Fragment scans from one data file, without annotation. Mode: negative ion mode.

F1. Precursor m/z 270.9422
- strong, >30%: 82.9724; 188.9383
- medium, 5-30%: 59.0120; 154.9489
- weak, <5%: 44.9949; 56.9926; 59.9805; 61.9821; 66.0098; 72.9891; 78.9569; 83.0478; 85.0259; 92.0436; 92.0517; 97.0249; 114.9677; 135.9424; 136.9305; 148.9189; 154.9577; 175.0335; 186.9591; 189.0000; 209.0094; 211.1282; 211.1670

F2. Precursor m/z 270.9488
- strong, >30%: 78.9558; 208.9347; 252.9332
- medium, 5-30%: 41.0122; 95.0220; 96.0079; 96.9643; 138.9229; 148.9586; 148.9689; 154.9370; 156.9360; 182.9298

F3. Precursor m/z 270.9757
- strong, >30%: 42.9954; 59.0112; 61.9869; 89.0206; 115.0180; 136.9379; 154.9446; 180.9397; 234.9467; 252.9588
- medium, 5-30%: 135.0302; 186.0481; 198.9423; 208.9538; 234.9553; 234.9661

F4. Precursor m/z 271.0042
- strong, >30%: 78.9559
- medium, 5-30%: 59.0078; 96.9575; 96.9685; 154.9441; 162.8865
- weak, <5%: 133.0093; 136.9325; 178.8767

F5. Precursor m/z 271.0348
- strong, >30%: 89.0322; 132.0386
- medium, 5-30%: 72.0073; 115.0116
- weak, <5%: 41.9956; 59.0099; 61.9834

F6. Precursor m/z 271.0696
- strong, >30%: 135.0282
- medium, 5-30%: 92.0223
- weak, <5%: 65.0118

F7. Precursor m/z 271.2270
- strong, >30%: 61.9857; 96.9548; 143.1099; 225.2192; 225.2255
- medium, 5-30%: 59.0079; 129.0573; 154.9409; 155.1453; 179.0177; 211.1332; 234.8540

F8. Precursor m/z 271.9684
- strong, >30%: 78.9558
- medium, 5-30%: 96.9574; 138.9213; 148.1089; 178.8785

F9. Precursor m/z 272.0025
- strong, >30%: 59.0100; 61.9867; 73.0241; 99.0408; 111.0072; 143.0309; 148.0373; 148.1107; 183.9981
- medium, 5-30%: 58.0012; 67.0112; 212.0759

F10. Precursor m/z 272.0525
- strong, >30%: 41.9965; 78.9558; 88.0420; 96.0051; 113.0324; 132.0288; 212.0816
- medium, 5-30%: 59.0228; 71.0095; 96.9670; 112.0501; 114.0505; 114.9979; 116.9227; 139.0171; 156.0426; 230.0809

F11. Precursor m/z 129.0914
- strong, >30%: 41.9982; 67.0132

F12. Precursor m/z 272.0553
- strong, >30%: 88.0368; 192.0485
- medium, 5-30%: 59.0099; 122.0322; 130.0454; 147.0282

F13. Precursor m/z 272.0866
- strong, >30%: 104.0323; 109.0366; 127.0439; 145.0581; 212.0797
- medium, 5-30%: 41.9956; 61.9845; 66.0031; 116.9212; 126.0117; 129.0155; 148.1139; 163.9895; 165.9898; 167.0163; 230.1130

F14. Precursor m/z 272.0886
- strong, >30%: 59.0121; 74.0225; 78.9533; 86.0160; 96.9684; 99.0533; 128.0294; 132.0240; 134.0192; 143.0391; 155.0837

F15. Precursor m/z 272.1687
- strong, >30%: 61.9856; 182.1908
- medium, 5-30%: 58.9927; 59.0100; 63.9876; 180.1720; 212.0738; 226.1759; 226.2328; 228.1848

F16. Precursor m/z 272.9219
- strong, >30%: 188.9368; 213.1886
- medium, 5-30%: 59.0110; 82.9725; 116.9243
- weak, <5%: 59.9806; 65.9928; 76.9663; 138.9758; 154.9405; 213.0821; 213.1395; 213.1518; 218.8801; 236.8552

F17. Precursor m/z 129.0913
- strong, >30%: 41.9982; 67.0132

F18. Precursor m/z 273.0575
- strong, >30%: 59.0132; 78.9546; 111.0086; 116.9243; 156.9308; 167.0672

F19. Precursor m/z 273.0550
- strong, >30%: 78.9546; 156.9431
- medium, 5-30%: 96.9630; 148.9587

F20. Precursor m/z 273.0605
- strong, >30%: 125.0328
- medium, 5-30%: 41.9966
- weak, <5%: 59.0101; 61.9835; 87.0028; 136.0379; 192.0025; 193.0693; 213.0684; 213.1810

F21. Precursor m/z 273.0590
- strong, >30%: 59.0088; 89.0216
- medium, 5-30%: 144.0342; 176.0227; 191.0369; 213.1763

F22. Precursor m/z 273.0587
- strong, >30%: 78.9546; 156.9431
- medium, 5-30%: 96.9630; 148.9587

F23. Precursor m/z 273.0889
- strong, >30%: 46.9930; 116.0672
- medium, 5-30%: 47.9966; 59.0110; 61.9867; 89.0414; 116.1307; 134.0241; 156.9501; 188.9368; 192.9011; 211.0838; 213.0698; 213.1804; 227.1980

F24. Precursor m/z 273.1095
- strong, >30%: 59.0099; 78.9546; 116.9273; 213.1845

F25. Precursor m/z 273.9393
- strong, >30%: 78.9558; 96.9560
- medium, 5-30%: 159.8831; 177.9096

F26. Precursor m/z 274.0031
- strong, >30%: 59.0119; 61.9832; 109.0246; 153.0182
- medium, 5-30%: 41.9955; 45.9903; 96.9558; 108.0162; 124.0474; 128.0371; 167.0486; 210.9693

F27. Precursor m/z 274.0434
- strong, >30%: 59.0078; 61.9834; 105.0148; 147.0248; 191.0388

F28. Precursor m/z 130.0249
- strong, >30%: 41.9973; 43.0283; 87.0154; 88.0419

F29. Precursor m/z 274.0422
- strong, >30%: 41.9957; 61.9857; 125.0311; 140.0415
- medium, 5-30%: 124.0462; 126.0355; 167.0528
- weak, <5%: 42.9981; 45.9896; 55.0251; 59.0089; 83.0212; 108.0166; 137.9360; 139.0654; 168.0426; 214.1877; 274.0385

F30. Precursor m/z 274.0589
- strong, >30%: 78.9570; 159.8902
- medium, 5-30%: 59.0077; 96.9670; 99.0030; 116.9212; 117.9246; 177.8908; 214.1831

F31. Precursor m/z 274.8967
- strong, >30%: 96.9560; 98.9513; 136.9636; 178.9778
- medium, 5-30%: 78.9558; 116.9212; 196.9833

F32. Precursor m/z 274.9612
- strong, >30%: 59.0099; 100.9303; 116.9242; 125.9675; 141.9237
- medium, 5-30%: 84.9302; 99.9222; 103.0015; 123.9429; 126.9505; 136.9570; 151.9442; 178.9852; 196.9832

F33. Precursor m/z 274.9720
- strong, >30%: 41.9947; 59.0100; 100.9333; 102.9989; 125.9316; 178.9818
- medium, 5-30%: 72.0038; 89.0296; 115.0086; 115.9404; 133.9414; 196.9875

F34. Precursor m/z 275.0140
- strong, >30%: 59.0100; 61.9846; 147.0319; 178.9726; 190.0341
- medium, 5-30%: 66.0032; 80.9620; 94.9716; 135.0267; 173.0352; 196.9188

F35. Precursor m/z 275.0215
- strong, >30%: 114.9993; 159.0077
- medium, 5-30%: 71.0106; 275.0209
- weak, <5%: 42.9961; 43.0182; 59.0098; 61.0074; 72.9939; 103.0000; 116.0020; 133.0106; 140.9974; 158.0114; 178.9794; 196.9948

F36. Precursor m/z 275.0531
- strong, >30%: 59.0132; 61.9845; 175.0303; 218.0259; 275.0521
- medium, 5-30%: 41.9947; 45.9905; 65.9975; 96.9589; 142.9856; 146.0230; 147.0284; 147.0403; 147.0523; 160.0342; 165.0496; 173.0388; 178.9819; 188.0509; 190.0417; 232.0455

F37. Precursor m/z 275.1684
- strong, >30%: 79.9548; 80.9629; 275.1675
- medium, 5-30%: 59.0098; 61.9865; 96.9572; 126.8981; 144.9953; 154.9402; 178.9850; 195.0501; 201.0702; 214.9062; 232.9218; 238.9494; 246.0256; 246.0344
- weak, <5%: 81.0323; 82.9544; 115.0699; 136.9354; 142.9868; 154.9472; 172.0430; 188.0542; 196.9023; 196.9889; 213.1861

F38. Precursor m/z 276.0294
- strong, >30%: 59.0089; 61.9845; 80.9619; 139.0488; 148.0356; 148.0459; 166.0606; 257.9160
- medium, 5-30%: 41.9938; 42.0020; 69.0035; 77.0329; 80.0129; 85.0378; 97.0349; 113.0327; 125.0295; 126.0387; 136.0328; 140.0399; 146.0265; 149.0239; 153.0239; 161.0208; 180.0647; 183.0440; 201.0033; 213.0537

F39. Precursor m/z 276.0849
- strong, >30%: 61.9845; 206.0693; 257.9251
- medium, 5-30%: 41.9947; 42.9962; 59.0111; 100.9249; 110.0338; 148.0374; 164.0311; 179.0533; 179.0646; 191.0353; 214.9070; 218.0509; 231.0657; 233.0769; 239.9098; 259.0484

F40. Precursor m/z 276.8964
- strong, >30%: 78.9582; 214.9187; 240.9055; 240.9447; 258.9144
- medium, 5-30%: 59.0110; 94.9754; 156.9324; 189.0253; 240.9142; 276.8951

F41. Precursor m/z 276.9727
- strong, >30%: 59.0141; 176.9227; 240.9098; 258.9212
- medium, 5-30%: 42.9979; 103.0000; 120.9635; 180.9803; 198.9513; 214.9084

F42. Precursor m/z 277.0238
- strong, >30%: 181.0335
- medium, 5-30%: 41.9965; 59.0121; 138.0298; 258.9103
- weak, <5%: 95.0166; 97.0003; 102.9988; 110.0366; 116.9622; 123.0045; 132.9252; 166.0098; 176.9230; 176.9379; 198.9536; 214.9170; 233.1494; 240.9036; 240.9145

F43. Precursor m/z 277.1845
- strong, >30%: 79.9547; 277.1817
- medium, 5-30%: 80.9628
- weak, <5%: 258.9229

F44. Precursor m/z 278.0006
- strong, >30%: 61.9855; 74.0224; 104.0321
- weak, <5%: 59.0099; 72.0060; 103.0001; 104.0035; 136.9356; 145.9871; 154.9456; 164.9843; 182.0143; 240.7247; 259.9200

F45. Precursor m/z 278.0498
- strong, >30%: 59.0099; 110.0321; 153.0392
- medium, 5-30%: 41.9983; 44.9949; 61.9844; 71.0095; 79.9525; 96.9587; 100.0373; 103.0500; 116.9257; 126.0258; 128.0325; 139.0485; 147.0418; 148.0439; 165.0493; 166.0548; 175.0300; 241.9105; 259.9201

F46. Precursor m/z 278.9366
- strong, >30%: 59.0099; 78.9546; 208.9286; 219.1706
- medium, 5-30%: 250.9268

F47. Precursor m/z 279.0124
- strong, >30%: 41.9965; 110.0218; 135.0297
- medium, 5-30%: 59.0110; 66.0304; 70.9433; 72.9389; 92.0222; 111.0174; 140.0347; 152.0325; 200.0572; 243.0576
- weak, <5%: 61.9867; 82.0231; 108.0412; 122.0245; 153.0289; 164.0325; 170.9978; 172.9998; 219.1685

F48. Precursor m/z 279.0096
- strong, >30%: 59.0099; 73.0251; 117.0167
- medium, 5-30%: 61.9888; 138.9938; 198.9077; 219.1662; 219.1787; 242.9108

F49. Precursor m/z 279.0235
- strong, >30%: 59.0099; 61.9867; 93.0317; 150.0531
- medium, 5-30%: 41.9956; 73.0240; 121.9936; 139.0023; 154.0216; 165.0026; 194.0428; 198.0166; 216.9043; 219.1707; 260.9097
- weak, <5%: 42.9925; 96.9533; 121.0270; 127.0107; 128.0310; 131.0666; 151.0533; 152.0343; 154.9493; 173.0478; 178.9779; 183.1330; 197.0287

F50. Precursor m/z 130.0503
- strong, >30%: 88.0381; 88.0407

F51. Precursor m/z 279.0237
- strong, >30%: 41.9965; 110.0218; 135.0297
- medium, 5-30%: 59.0110; 66.0304; 70.9433; 72.9389; 92.0222; 111.0174; 140.0347; 152.0325; 200.0572; 243.0576
- weak, <5%: 61.9867; 82.0231; 108.0412; 122.0245; 153.0289; 164.0325; 170.9978; 172.9998; 219.1685
